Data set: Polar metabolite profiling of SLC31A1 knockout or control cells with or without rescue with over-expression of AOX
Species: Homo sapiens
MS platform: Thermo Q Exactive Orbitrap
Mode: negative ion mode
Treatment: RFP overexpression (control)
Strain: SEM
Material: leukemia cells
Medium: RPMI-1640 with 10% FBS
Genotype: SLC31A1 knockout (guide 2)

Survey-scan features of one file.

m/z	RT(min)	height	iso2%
94.981	0.39	2.9e6	-
94.981	0.48	2.7e6	-
94.981	0.62	2.8e6	-
94.981	0.89	2.9e6	-
94.981	1.11	2.9e6	-
885.557	1.50	3.2e6	-
886.561	1.53	1.6e6	16
283.265	1.55	5.4e6	-
422.997	1.57	1.1e8	8
379.007	1.57	1.1e8	8
226.018	1.57	3.7e7	5
153.997	1.57	2.8e7	5
333.014	1.57	1.3e7	13
306.986	1.57	1.0e7	9
255.233	1.57	7.0e6	2
350.976	1.57	6.1e6	8
242.013	1.57	5.9e6	-
847.008	1.57	4.1e6	24
332.006	1.57	2.3e6	-
152.989	1.57	2.3e6	-
347.035	1.57	1.7e6	-
293.176	1.62	1.7e6	-
374.246	1.64	1.9e6	4
820.576	1.67	1.6e6	-
94.981	1.82	3.4e6	-
547.963	1.86	1.7e6	47
157.124	1.97	1.7e6	-
138.020	2.22	1.8e6	-
646.989	2.24	4.4e6	19
155.986	2.24	6.3e6	32
161.036	2.24	1.8e6	-
129.056	2.27	1.8e6	-
135.057	2.29	2.8e7	-
136.060	2.32	2.1e6	-
138.020	2.39	2.1e6	-
170.002	2.49	4.8e6	-
222.982	2.52	1.4e7	-
178.992	2.54	6.6e7	-
148.994	2.54	5.5e7	5
120.999	2.54	1.6e7	-
193.008	2.54	1.5e7	-
446.972	2.54	1.3e7	-
150.002	2.54	5.3e6	-
164.989	2.54	3.8e6	-
147.020	2.54	3.1e6	-
180.988	2.54	3.1e6	-
122.007	2.60	3.0e6	-
179.996	2.65	5.0e6	-
161.990	2.65	2.1e6	-
138.020	2.77	2.4e6	-
381.970	2.87	1.8e6	-
410.961	2.87	3.2e6	-
94.981	2.97	3.6e6	-
170.010	2.97	1.8e6	-
458.910	3.02	1.5e7	16
365.976	3.02	5.4e6	-
124.994	3.02	2.4e6	-
138.986	3.10	2.4e6	-
156.959	3.10	1.8e6	-
426.938	3.19	1.5e8	12
126.968	3.20	1.1e7	-
292.965	3.20	9.8e6	-
338.958	3.20	7.6e6	-
147.020	3.20	2.8e6	-
122.991	3.22	1.5e7	-
129.019	3.22	4.8e6	-
135.057	3.22	3.6e6	-
291.957	3.22	1.7e6	-
94.981	3.25	3.4e6	-
139.989	3.25	2.6e6	-
822.915	3.27	4.4e6	-
107.991	3.27	3.1e6	-
382.948	3.29	2.7e6	-
129.019	3.30	1.6e7	-
228.951	3.30	9.6e6	-
101.024	3.30	2.1e6	-
111.009	3.30	1.8e6	-
87.885	3.32	1.6e6	-
184.961	3.35	6.3e7	-
154.963	3.35	2.8e7	-
124.994	3.35	6.9e6	-
139.989	3.35	6.7e6	-
156.959	3.35	3.2e6	-
289.954	3.35	2.5e6	-
99.009	3.35	1.6e6	-
398.958	3.36	1.8e6	-
122.991	3.37	2.9e7	-
185.965	3.37	4.2e6	-
106.996	3.42	2.3e6	-
153.993	3.44	8.2e6	-
186.957	3.44	5.8e6	-
142.963	3.44	2.4e6	-
155.967	3.44	2.3e6	-
122.991	3.47	3.9e7	-
126.968	3.47	1.2e7	-
257.996	3.47	8.3e6	-
94.996	3.47	2.7e6	-
120.999	3.49	8.0e6	-
258.092	3.49	3.5e6	-
257.868	3.49	2.7e6	-
394.751	3.49	1.7e6	-
394.897	3.51	1.9e6	-
153.993	3.52	8.0e6	-
307.004	3.54	1.9e6	-
394.931	3.57	3.5e6	-
257.875	3.57	3.1e6	-
306.971	3.57	2.0e6	-
123.986	3.57	2.0e6	-
258.010	3.59	5.7e6	-
258.018	3.59	2.0e6	-
823.918	3.59	2.2e6	-
154.994	3.59	1.8e6	-
194.011	3.59	1.6e6	-
106.996	3.62	3.1e6	-
258.000	3.64	4.7e6	-
110.991	3.67	2.6e7	-
153.993	3.67	8.4e6	-
184.023	3.67	2.2e6	-
175.486	3.67	2.2e6	-
234.985	3.67	2.0e6	-
198.014	3.67	1.7e6	-
138.981	3.67	1.6e6	-
122.991	3.69	5.1e7	-
200.013	3.69	2.1e6	-
151.981	3.72	5.8e6	-
94.996	3.72	3.6e6	-
395.051	3.74	1.7e6	-
232.986	3.74	3.1e6	-
197.481	3.74	1.8e6	-
277.992	3.76	2.9e6	-
306.949	3.76	1.9e6	-
306.957	3.76	1.7e6	-
153.993	3.77	1.0e7	-
258.089	3.77	4.3e6	-
215.988	3.77	2.0e6	-
258.010	3.79	7.6e6	-
618.958	3.79	1.6e6	-
202.987	3.79	1.8e6	-
201.002	3.82	1.9e6	-
257.938	3.83	1.9e6	-
307.004	3.84	2.6e6	-
379.008	3.84	2.3e6	-
258.977	3.86	8.1e6	-
422.998	3.86	2.1e6	-
353.975	3.86	2.1e6	-
262.985	3.88	2.6e6	-
232.994	3.89	3.5e6	-
112.987	3.89	2.1e6	-
257.872	3.91	5.2e6	-
175.486	3.91	3.0e6	-
138.968	3.91	1.9e6	-
189.979	3.91	1.6e6	-
153.993	3.94	9.9e6	-
394.758	3.94	3.2e6	-
154.996	3.94	2.2e6	-
243.985	3.94	2.0e6	-
122.991	3.96	5.6e7	-
110.991	3.96	3.2e7	-
140.982	3.96	1.6e7	-
394.931	3.96	4.4e6	-
87.997	3.96	2.4e6	-
138.980	3.96	2.2e6	-
257.938	3.98	2.0e6	-
153.992	3.99	7.4e6	-
202.987	3.99	3.3e6	-
257.867	3.99	3.1e6	-
394.883	4.01	1.8e6	-
257.995	4.01	1.5e7	-
138.991	4.01	2.6e6	-
258.019	4.03	2.8e6	-
306.967	4.04	4.0e6	-
307.002	4.04	2.9e6	-
395.052	4.06	1.9e6	-
258.096	4.06	3.7e6	-
394.754	4.06	3.3e6	-
87.996	4.06	2.4e6	-
394.897	4.08	3.0e6	-
258.977	4.09	9.7e6	-
257.872	4.09	6.0e6	-
258.000	4.09	5.9e6	-
177.979	4.09	3.8e6	-
258.011	4.11	8.5e6	-
151.981	4.11	8.1e6	-
153.989	4.11	2.7e6	-
150.002	4.11	2.2e6	-
140.991	4.11	1.9e6	-
138.991	4.14	3.1e6	-
262.988	4.14	2.9e6	-
394.987	4.16	8.0e6	-
257.963	4.16	6.2e6	-
154.995	4.16	2.6e6	-
258.026	4.16	2.5e6	-
257.937	4.16	2.5e6	-
306.957	4.18	2.1e6	-
213.992	4.19	2.7e7	-
178.987	4.19	2.3e6	-
153.993	4.21	8.9e6	-
175.010	4.21	6.3e6	-
262.984	4.21	2.4e6	-
200.984	4.21	2.3e6	-
198.015	4.21	1.9e6	-
124.994	4.24	1.2e7	-
257.873	4.24	7.0e6	-
138.988	4.24	6.2e6	-
87.997	4.24	3.1e6	-
111.994	4.24	3.0e6	-
205.974	4.24	2.7e6	-
138.980	4.24	2.3e6	-
395.185	4.24	2.1e6	-
197.992	4.24	1.7e6	-
257.945	4.26	3.1e6	-
122.991	4.26	5.9e7	-
260.981	4.26	3.3e7	-
233.982	4.26	1.5e7	-
258.000	4.26	7.2e6	-
162.002	4.26	5.5e6	-
214.987	4.26	4.5e6	-
259.970	4.26	2.6e6	-
215.988	4.26	2.1e6	-
230.995	4.26	1.8e6	-
229.017	4.26	1.6e6	-
110.991	4.29	3.2e7	-
196.979	4.29	2.4e7	-
174.984	4.29	1.9e7	-
257.996	4.29	1.8e7	-
394.993	4.29	1.2e7	-
308.991	4.29	8.8e6	-
123.994	4.29	5.3e6	-
234.970	4.29	2.6e6	-
139.023	4.29	2.3e6	-
197.977	4.29	2.2e6	-
228.997	4.29	2.0e6	-
257.971	4.31	1.4e7	-
153.992	4.31	9.7e6	-
203.995	4.31	8.5e6	-
106.996	4.31	4.9e6	-
306.971	4.31	4.4e6	-
98.743	4.31	4.2e6	-
175.486	4.31	3.3e6	-
352.981	4.31	3.1e6	-
257.866	4.31	3.1e6	-
233.977	4.31	1.7e6	-
258.018	4.33	3.4e6	-
226.009	4.33	5.5e6	-
229.960	4.33	4.6e6	-
205.987	4.36	1.2e7	-
395.181	4.36	3.1e6	-
394.897	4.38	3.7e6	-
422.998	4.38	1.6e6	-
231.983	4.38	2.8e7	-
243.986	4.38	2.7e6	-
197.481	4.38	2.4e6	-
241.974	4.38	1.8e6	-
153.993	4.41	1.1e7	-
275.973	4.41	6.4e6	-
258.096	4.41	4.8e6	-
305.970	4.41	4.4e6	-
140.991	4.41	2.1e6	-
246.986	4.41	1.8e6	-
305.979	4.41	1.7e6	-
123.999	4.43	8.6e6	-
394.931	4.43	5.1e6	-
184.023	4.43	2.7e6	-
198.990	4.46	1.1e7	-
258.088	4.46	4.7e6	-
122.991	4.48	5.9e7	-
231.990	4.48	2.7e7	-
258.000	4.48	8.0e6	-
277.976	4.48	8.0e6	-
398.967	4.48	5.3e6	-
198.002	4.48	3.4e6	-
198.014	4.48	2.2e6	-
235.978	4.48	2.1e6	-
275.980	4.50	5.4e7	-
258.026	4.50	2.2e6	-
258.100	4.50	2.0e6	-
151.981	4.51	8.3e6	-
201.992	4.51	7.1e6	-
171.015	4.51	6.0e6	-
229.016	4.51	2.1e6	-
277.991	4.53	3.3e6	-
164.018	4.53	4.6e6	-
261.974	4.53	3.5e6	-
259.970	4.53	3.5e6	-
200.014	4.53	2.6e6	-
178.987	4.53	1.7e6	-
394.924	4.55	1.1e7	-
306.957	4.55	2.4e6	-
138.020	4.56	3.0e7	-
230.982	4.56	8.3e6	-
107.991	4.56	7.6e6	-
87.996	4.56	3.4e6	-
154.997	4.56	3.4e6	-
262.983	4.56	2.7e6	-
112.987	4.56	2.5e6	-
188.984	4.56	2.3e6	-
232.994	4.58	3.7e6	-
394.883	4.58	2.8e6	-
257.993	4.58	1.6e7	-
245.982	4.58	8.6e6	-
212.984	4.58	7.1e6	-
228.008	4.58	2.2e6	-
138.986	4.61	3.9e8	-
259.978	4.61	2.5e8	-
155.993	4.61	1.9e7	-
242.982	4.61	1.9e7	-
106.996	4.61	5.8e6	-
189.992	4.61	3.2e6	-
168.046	4.61	2.7e6	-
261.990	4.61	2.4e6	-
258.027	4.61	2.2e6	-
169.995	4.61	1.9e6	-
110.991	4.63	3.7e7	-
155.000	4.63	2.5e7	-
394.931	4.63	5.6e6	-
352.982	4.63	2.9e6	-
235.978	4.63	2.1e6	-
301.012	4.65	7.1e6	-
273.977	4.66	5.7e7	-
154.985	4.66	1.2e7	-
153.993	4.66	9.4e6	-
307.003	4.66	3.6e6	-
153.989	4.66	3.2e6	-
795.943	4.66	2.1e6	-
257.959	4.68	9.6e6	-
257.945	4.68	3.7e6	-
217.987	4.68	7.3e6	-
154.996	4.68	3.1e6	-
215.988	4.68	2.2e6	-
176.018	4.68	2.0e6	-
156.002	4.68	1.9e6	-
277.991	4.70	3.8e6	-
106.996	4.71	5.1e6	-
123.986	4.71	3.8e6	-
94.996	4.73	5.5e6	-
321.985	4.73	3.4e6	-
225.997	4.73	3.4e6	-
122.993	4.73	1.8e6	-
152.989	4.76	2.1e8	-
260.993	4.76	3.4e7	-
257.971	4.76	1.3e7	-
258.093	4.76	7.1e6	-
171.988	4.76	5.9e6	-
257.866	4.76	3.7e6	-
124.987	4.76	3.4e6	-
184.023	4.76	2.5e6	-
350.976	4.77	1.5e8	-
87.885	4.78	1.8e7	-
395.177	4.78	4.8e6	-
306.971	4.78	3.2e6	-
206.990	4.78	1.7e6	-
276.988	4.80	3.3e7	-
307.015	4.80	2.2e6	-
153.997	4.80	3.9e8	-
790.943	4.80	3.7e8	-
792.941	4.80	7.7e7	10
394.945	4.80	1.8e7	-
123.999	4.80	9.2e6	-
228.979	4.80	7.9e6	-
244.974	4.80	7.4e6	-
257.963	4.80	6.4e6	-
394.931	4.80	6.4e6	-
87.884	4.80	5.5e6	-
277.995	4.80	4.8e6	-
98.743	4.80	4.8e6	-
229.959	4.80	4.3e6	-
258.010	4.82	1.0e7	-
352.971	4.83	1.6e7	-
306.967	4.83	4.2e6	-
307.004	4.83	4.0e6	-
201.021	4.83	3.2e6	-
395.969	4.85	3.9e8	-
394.913	4.85	1.2e7	-
257.954	4.85	1.0e7	-
258.018	4.85	3.6e6	-
306.949	4.85	3.0e6	-
307.989	4.85	7.2e7	-
257.995	4.85	1.9e7	-
227.005	4.85	1.8e7	-
172.023	4.85	9.7e6	-
257.874	4.85	6.3e6	-
261.996	4.85	5.0e6	-
88.106	4.85	1.9e6	-
241.974	4.85	1.9e6	-
395.167	4.87	3.6e6	-
261.213	4.87	3.4e6	-
351.979	4.88	2.2e7	-
199.010	4.88	1.8e7	-
134.007	4.88	3.8e6	-
154.996	4.88	2.8e6	-
156.001	4.88	1.7e6	-
139.989	4.90	2.9e7	-
200.018	4.90	2.4e7	-
199.983	4.90	6.4e6	-
256.974	4.90	5.8e6	-
214.995	4.90	4.4e6	-
139.985	4.90	4.3e6	-
175.486	4.90	3.3e6	-
176.984	4.90	2.0e6	-
257.982	4.92	2.7e9	-
